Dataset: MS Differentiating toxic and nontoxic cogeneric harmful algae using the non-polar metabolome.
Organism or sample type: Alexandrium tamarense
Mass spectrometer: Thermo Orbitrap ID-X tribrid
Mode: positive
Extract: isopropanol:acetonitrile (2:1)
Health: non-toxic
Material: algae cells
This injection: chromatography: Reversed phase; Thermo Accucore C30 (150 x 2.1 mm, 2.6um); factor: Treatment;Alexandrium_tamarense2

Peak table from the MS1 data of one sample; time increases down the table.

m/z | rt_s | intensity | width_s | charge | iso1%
823.823 | 459 | 2.9e6 | 4 | 1 | 56
1489.216 | 459 | 2.9e6 | 4 | 1 | 109
837.839 | 459 | 1.6e6 | 4 | 1 | 66
880.737 | 459 | 1.0e6 | 3 | - | -
1920.508 | 459 | 6.4e5 | 2 | - | -
1822.415 | 459 | 6.4e5 | 3 | 1 | 125
1849.434 | 459 | 5.1e5 | 3 | - | -
913.669 | 459 | 4.8e5 | 4 | - | -
1817.460 | 459 | 3.4e6 | 3 | 1 | 136
1515.231 | 459 | 2.1e6 | 3 | 1 | 86
971.791 | 459 | 2.0e6 | 4 | - | -
948.801 | 459 | 1.9e6 | 4 | 1 | 71
1867.475 | 459 | 1.7e6 | 3 | 1 | 152
1742.432 | 459 | 1.6e6 | 6 | - | -
1893.491 | 459 | 1.3e6 | 3 | 1 | 134
1843.474 | 459 | 1.3e6 | 4 | 1 | 158
1455.032 | 459 | 1.1e6 | 3 | 1 | 83
1773.403 | 459 | 8.9e5 | 5 | - | -
934.786 | 459 | 7.5e5 | 4 | - | -
1746.380 | 459 | 5.6e5 | 12 | - | -
1159.873 | 459 | 5.4e5 | 4 | - | -
1015.698 | 459 | 5.1e5 | 4 | - | -
1058.838 | 459 | 4.7e5 | 5 | 1 | 64
1496.093 | 460 | 2.3e6 | 4 | 1 | 74
974.729 | 460 | 1.8e6 | 4 | - | -
997.805 | 460 | 1.5e6 | 3 | 1 | 81
1458.077 | 460 | 1.5e6 | 4 | 1 | 106
829.711 | 460 | 1.4e6 | 10 | 1 | 34
878.723 | 460 | 2.9e6 | 4 | 1 | 58
1020.801 | 460 | 1.4e6 | 4 | - | -
984.801 | 460 | 4.9e5 | 5 | - | -
1120.833 | 461 | 2.4e6 | 3 | 1 | 66
772.649 | 461 | 1.8e6 | 4 | 1 | 62
778.692 | 461 | 1.8e6 | 4 | 1 | 71
930.755 | 461 | 1.5e6 | 6 | 1 | 79
812.713 | 461 | 9.6e5 | 3 | 1 | 45
1485.096 | 461 | 9.0e5 | 4 | 1 | 52
1529.420 | 461 | 7.6e5 | 2 | - | -
777.604 | 461 | 6.8e5 | 5 | - | -
1526.421 | 461 | 6.5e5 | 2 | 1 | 134
1747.387 | 461 | 4.7e5 | 6 | 1 | 131
821.663 | 461 | 4.0e6 | 3 | 1 | 60
847.679 | 461 | 3.6e6 | 3 | 1 | 56
845.733 | 461 | 3.3e6 | 4 | - | -
1132.854 | 461 | 1.7e6 | 7 | - | -
874.750 | 461 | 1.4e6 | 3 | 1 | 35
1460.083 | 461 | 6.3e5 | 3 | - | -
862.729 | 461 | 6.3e5 | 3 | - | -
855.727 | 462 | 1.8e6 | 10 | - | -
890.781 | 462 | 1.4e6 | 5 | - | -
788.749 | 462 | 1.2e6 | 8 | 1 | 65
1615.382 | 462 | 1.1e6 | 3 | 1 | 104
1546.108 | 462 | 9.3e5 | 5 | 1 | 123
1038.885 | 462 | 7.9e5 | 3 | - | -
1158.869 | 462 | 6.3e5 | 6 | - | -
1722.383 | 462 | 6.0e5 | 4 | 1 | 104
889.870 | 462 | 5.1e5 | 2 | - | -
1572.124 | 462 | 1.4e6 | 3 | 1 | 111
1693.426 | 462 | 1.3e6 | 9 | 1 | 156
872.771 | 462 | 9.9e5 | 3 | - | -
875.854 | 462 | 9.8e5 | 3 | 1 | 66
873.774 | 462 | 9.4e5 | 3 | - | -
1674.375 | 462 | 5.4e5 | 3 | - | -
1717.428 | 463 | 3.3e6 | 3 | 1 | 129
896.770 | 463 | 2.8e6 | 5 | 1 | 81
1667.412 | 463 | 2.3e6 | 4 | 1 | 123
1743.442 | 463 | 1.8e6 | 5 | - | -
1133.857 | 463 | 1.6e6 | 7 | - | -
752.692 | 463 | 1.5e6 | 4 | 1 | 59
846.735 | 463 | 8.5e5 | 3 | - | -
1776.421 | 463 | 7.7e5 | 6 | - | -
1774.409 | 463 | 7.1e5 | 7 | - | -
1744.447 | 464 | 3.2e6 | 3 | 1 | 66
975.820 | 464 | 2.0e6 | 6 | - | -
925.716 | 464 | 1.9e6 | 7 | - | -
766.708 | 464 | 1.1e6 | 5 | - | -
573.488 | 464 | 1.1e6 | 4 | - | -
940.796 | 464 | 1.1e6 | 6 | - | -
1824.431 | 464 | 9.6e5 | 9 | - | -
972.837 | 464 | 9.3e5 | 6 | - | -
798.718 | 464 | 8.8e5 | 4 | - | -
824.734 | 464 | 8.5e5 | 3 | - | -
961.805 | 464 | 7.7e5 | 5 | - | -
682.613 | 464 | 7.6e5 | 7 | - | -
947.779 | 464 | 2.7e6 | 4 | 1 | 78
1793.457 | 464 | 1.5e6 | 9 | 1 | 148
1876.454 | 464 | 1.2e6 | 4 | - | -
665.587 | 464 | 1.1e6 | 4 | - | -
992.846 | 464 | 8.9e5 | 4 | - | -
939.685 | 464 | 8.0e5 | 5 | 1 | 55
1017.858 | 464 | 4.9e5 | 4 | - | -
1028.864 | 465 | 4.1e6 | 6 | 1 | 85
1845.490 | 465 | 3.7e6 | 4 | 1 | 114
1641.397 | 465 | 1.8e6 | 6 | 1 | 116
173.448 | 465 | 1.7e6 | 3 | - | -
896.760 | 465 | 1.5e6 | 6 | - | -
959.782 | 465 | 1.3e6 | 4 | - | -
973.805 | 465 | 1.3e6 | 4 | - | -
956.770 | 465 | 1.3e6 | 7 | 1 | 70
1591.381 | 465 | 1.0e6 | 4 | 1 | 112
